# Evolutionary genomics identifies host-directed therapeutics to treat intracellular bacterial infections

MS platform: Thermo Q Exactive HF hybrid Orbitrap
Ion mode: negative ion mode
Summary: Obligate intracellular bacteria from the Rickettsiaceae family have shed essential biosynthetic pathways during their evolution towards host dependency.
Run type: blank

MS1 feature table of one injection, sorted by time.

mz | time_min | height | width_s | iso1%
268.9424 | 0.05 | 1.3e5 | 10 | -
368.8671 | 0.05 | 7.5e4 | 6 | -
273.9789 | 0.05 | 7.4e4 | 4 | -
231.9315 | 0.06 | 2.8e5 | 5 | -
245.9473 | 0.06 | 1.4e5 | 5 | -
259.9631 | 0.07 | 1.5e5 | 4 | -
366.9936 | 0.35 | 7.9e4 | 13 | -
394.2631 | 0.37 | 9.2e4 | 12 | -
221.8420 | 0.38 | 2.3e5 | 2 | -
251.8457 | 0.39 | 1.9e5 | 2 | -
231.0872 | 0.39 | 1.6e5 | 1 | -
327.8581 | 0.39 | 1.6e5 | 2 | -
249.9967 | 0.39 | 9.3e4 | 1 | -
247.0821 | 0.39 | 8.2e4 | 1 | -
260.9460 | 0.41 | 2.4e5 | 3 | -
283.1553 | 0.41 | 2.4e5 | 3 | -
287.1501 | 0.41 | 2.3e5 | 4 | -
243.1237 | 0.41 | 1.8e5 | 4 | -
343.1756 | 0.41 | 1.7e5 | 3 | -
665.3562 | 0.41 | 3.1e5 | 2 | -
282.9483 | 0.41 | 2.3e5 | 2 | -
281.1392 | 0.41 | 2.3e5 | 4 | -
417.2116 | 0.41 | 2.1e5 | 3 | -
347.1716 | 0.41 | 1.6e5 | 3 | -
243.0872 | 0.41 | 1.3e5 | 4 | -
397.2258 | 0.42 | 2.6e5 | 2 | -
259.1552 | 0.42 | 1.6e5 | 7 | -
229.1077 | 0.43 | 2.0e5 | 4 | -
352.2133 | 0.43 | 2.0e5 | 3 | -
250.1449 | 0.43 | 2.0e5 | 4 | -
299.1496 | 0.43 | 1.8e5 | 3 | -
651.5213 | 0.43 | 1.6e5 | 6 | -
407.1922 | 0.43 | 3.0e5 | 3 | -
301.7944 | 0.43 | 2.9e5 | 2 | -
358.1513 | 0.43 | 2.8e5 | 2 | -
329.1607 | 0.43 | 2.8e5 | 6 | -
232.9750 | 0.44 | 2.9e5 | 1 | -
228.1603 | 0.44 | 2.1e5 | 3 | -
387.0262 | 0.44 | 2.0e5 | 2 | -
413.0031 | 0.45 | 1.7e5 | 3 | -
329.1243 | 0.45 | 9.6e4 | 3 | -
298.9270 | 0.46 | 2.6e5 | 2 | -
298.8463 | 0.46 | 1.7e5 | 3 | -
427.0188 | 0.46 | 1.1e5 | 3 | -
283.2556 | 0.46 | 1.1e5 | 3 | -
275.1502 | 0.46 | 8.7e4 | 3 | -
465.2341 | 0.46 | 8.4e4 | 4 | -
370.9924 | 0.46 | 7.2e4 | 2 | -
227.1285 | 0.47 | 2.3e5 | 7 | -
271.1188 | 0.47 | 2.2e5 | 3 | -
361.1508 | 0.47 | 2.1e5 | 2 | -
379.1978 | 0.47 | 2.1e5 | 4 | -
343.1399 | 0.47 | 2.0e5 | 4 | -
387.1664 | 0.47 | 2.0e5 | 4 | -
298.8527 | 0.47 | 1.9e5 | 2 | -
331.0000 | 0.47 | 1.6e5 | 3 | -
363.1665 | 0.47 | 1.5e5 | 2 | -
398.9875 | 0.47 | 1.3e5 | 3 | -
316.9842 | 0.47 | 1.3e5 | 3 | -
417.1767 | 0.47 | 1.3e5 | 6 | -
495.0068 | 0.47 | 1.0e5 | 2 | -
329.1970 | 0.47 | 1.0e5 | 3 | -
477.2342 | 0.47 | 1.0e5 | 7 | -
385.1868 | 0.47 | 9.9e4 | 6 | -
283.1185 | 0.47 | 8.6e4 | 3 | -
384.9719 | 0.47 | 7.8e4 | 3 | -
245.1393 | 0.47 | 7.4e4 | 4 | -
273.9675 | 0.47 | 2.9e5 | 2 | -
317.1606 | 0.47 | 2.8e5 | 3 | -
241.1079 | 0.47 | 2.5e5 | 6 | -
405.1766 | 0.47 | 1.7e5 | 3 | -
359.1713 | 0.47 | 1.6e5 | 6 | -
375.2026 | 0.47 | 1.5e5 | 5 | -
315.1812 | 0.47 | 1.5e5 | 4 | -
419.1927 | 0.47 | 1.5e5 | 7 | -
317.1242 | 0.47 | 1.3e5 | 4 | -
433.2443 | 0.47 | 1.2e5 | 4 | -
385.1506 | 0.47 | 1.2e5 | 3 | -
285.1344 | 0.47 | 1.1e5 | 3 | -
435.1875 | 0.47 | 1.1e5 | 3 | -
269.1395 | 0.47 | 1.1e5 | 3 | -
231.1599 | 0.47 | 1.0e5 | 3 | -
301.1292 | 0.47 | 1.0e5 | 4 | -
463.2187 | 0.47 | 9.9e4 | 7 | -
355.1401 | 0.47 | 8.6e4 | 3 | -
335.1354 | 0.47 | 7.9e4 | 2 | -
271.1552 | 0.47 | 7.5e4 | 4 | -
333.1922 | 0.47 | 7.0e4 | 2 | -
401.2404 | 0.47 | 6.8e4 | 2 | -
391.1977 | 0.48 | 2.2e5 | 5 | -
253.1445 | 0.48 | 2.0e5 | 4 | -
257.1030 | 0.48 | 1.9e5 | 3 | -
357.1556 | 0.48 | 1.8e5 | 2 | -
371.1712 | 0.48 | 1.5e5 | 6 | -
349.1505 | 0.48 | 1.5e5 | 2 | -
373.1504 | 0.48 | 1.4e5 | 4 | -
449.2393 | 0.48 | 1.3e5 | 3 | -
313.1294 | 0.48 | 1.3e5 | 4 | -
445.2081 | 0.48 | 1.2e5 | 7 | -
225.1493 | 0.48 | 1.1e5 | 5 | -
396.9714 | 0.48 | 1.1e5 | 3 | -
301.1657 | 0.48 | 1.0e5 | 6 | -
461.2030 | 0.48 | 9.6e4 | 6 | -
391.1613 | 0.48 | 9.4e4 | 4 | -
299.1138 | 0.48 | 9.3e4 | 4 | -
403.1613 | 0.48 | 9.0e4 | 4 | -
369.1920 | 0.48 | 8.9e4 | 6 | -
248.0799 | 0.48 | 8.6e4 | 2 | -
282.9482 | 0.48 | 8.6e4 | 3 | -
371.2075 | 0.48 | 8.1e4 | 6 | -
426.1621 | 0.48 | 8.0e4 | 4 | -
225.1129 | 0.48 | 8.0e4 | 6 | -
511.2758 | 0.48 | 7.8e4 | 3 | -
253.1075 | 0.48 | 7.6e4 | 3 | -
478.9751 | 0.48 | 7.5e4 | 3 | -
413.1816 | 0.48 | 7.4e4 | 4 | -
305.1605 | 0.48 | 7.3e4 | 2 | -
369.1556 | 0.48 | 6.8e4 | 3 | -
375.1664 | 0.49 | 2.2e5 | 4 | -
315.1452 | 0.49 | 1.8e5 | 5 | -
403.1975 | 0.49 | 1.5e5 | 7 | -
342.9440 | 0.49 | 1.3e5 | 2 | -
285.1709 | 0.49 | 1.0e5 | 5 | -
311.1500 | 0.49 | 8.9e4 | 5 | -
289.1295 | 0.49 | 8.4e4 | 4 | -
636.5219 | 0.49 | 8.3e4 | 15 | -
345.0157 | 0.49 | 8.3e4 | 4 | -
406.1356 | 0.49 | 8.3e4 | 5 | -
449.2029 | 0.49 | 7.4e4 | 6 | -
269.1031 | 0.49 | 7.4e4 | 3 | -
327.1813 | 0.49 | 9.6e4 | 8 | -
394.1354 | 0.49 | 9.4e4 | 1 | -
408.1513 | 0.49 | 9.4e4 | 5 | -
355.1764 | 0.49 | 1.0e5 | 6 | -
405.2132 | 0.49 | 8.0e4 | 5 | -
257.1759 | 0.50 | 2.0e5 | 5 | -
361.1872 | 0.50 | 9.6e4 | 5 | -
378.1407 | 0.50 | 8.5e4 | 3 | -
410.9876 | 0.50 | 7.1e4 | 3 | -
426.9680 | 0.50 | 2.1e5 | 2 | -
355.2127 | 0.50 | 6.8e4 | 6 | -
343.2129 | 0.51 | 1.9e5 | 4 | -
299.1864 | 0.51 | 2.2e5 | 4 | -
434.1669 | 0.51 | 1.2e5 | 5 | -
464.1775 | 0.51 | 1.0e5 | 5 | -
341.1605 | 0.51 | 9.0e4 | 6 | -
372.1662 | 0.51 | 7.0e4 | 1 | -
494.1889 | 0.52 | 1.1e5 | 3 | -
448.1830 | 0.52 | 8.6e4 | 5 | -
454.1933 | 0.52 | 8.1e4 | 4 | -
482.1883 | 0.52 | 7.8e4 | 4 | -
270.2077 | 0.52 | 2.0e5 | 2 | -
510.2195 | 0.52 | 1.4e5 | 4 | -
506.1885 | 0.52 | 1.2e5 | 1 | -
490.1936 | 0.52 | 1.2e5 | 4 | -
415.1977 | 0.52 | 1.1e5 | 6 | -
431.1921 | 0.52 | 1.1e5 | 7 | -
283.1105 | 0.52 | 1.1e5 | 1 | -
496.2039 | 0.52 | 1.0e5 | 5 | -
462.1985 | 0.52 | 9.6e4 | 3 | -
504.2094 | 0.52 | 9.3e4 | 4 | -
420.1514 | 0.52 | 9.1e4 | 4 | -
345.1919 | 0.52 | 8.9e4 | 4 | -
409.1640 | 0.52 | 8.9e4 | 3 | -
564.2304 | 0.52 | 8.8e4 | 2 | -
361.1633 | 0.52 | 8.2e4 | 3 | -
343.2491 | 0.52 | 7.9e4 | 3 | -
491.2502 | 0.52 | 7.6e4 | 4 | -
532.2041 | 0.52 | 7.2e4 | 2 | -
468.2087 | 0.52 | 7.0e4 | 4 | -
436.1825 | 0.53 | 2.3e5 | 3 | -
232.9751 | 0.53 | 1.8e5 | 9 | -
269.1760 | 0.53 | 1.6e5 | 3 | -
287.1865 | 0.53 | 1.6e5 | 3 | -
431.2289 | 0.53 | 1.6e5 | 7 | -
508.2039 | 0.53 | 1.5e5 | 4 | -
478.1932 | 0.53 | 1.5e5 | 4 | -
447.2239 | 0.53 | 1.4e5 | 7 | -
325.1843 | 0.53 | 1.4e5 | 4 | -
429.2130 | 0.53 | 1.3e5 | 7 | -
466.1930 | 0.53 | 1.2e5 | 5 | -
548.2358 | 0.53 | 1.2e5 | 5 | -
524.2356 | 0.53 | 1.1e5 | 4 | -
478.2298 | 0.53 | 1.1e5 | 5 | -
522.2197 | 0.53 | 1.1e5 | 4 | -
526.2146 | 0.53 | 1.0e5 | 3 | -
277.1445 | 0.53 | 1.0e5 | 2 | -
508.2401 | 0.53 | 9.8e4 | 2 | -
220.1463 | 0.53 | 9.8e4 | 2 | -
554.2458 | 0.53 | 9.4e4 | 3 | -
259.1916 | 0.53 | 9.2e4 | 3 | -
496.2403 | 0.53 | 9.1e4 | 4 | -
297.2072 | 0.53 | 9.0e4 | 4 | -
399.2754 | 0.53 | 8.9e4 | 16 | -
520.2040 | 0.53 | 8.9e4 | 3 | -
610.2721 | 0.53 | 8.7e4 | 4 | -
471.2600 | 0.53 | 8.3e4 | 5 | -
399.2026 | 0.53 | 8.3e4 | 9 | -
626.3039 | 0.53 | 7.9e4 | 2 | -
438.1981 | 0.53 | 7.8e4 | 5 | -
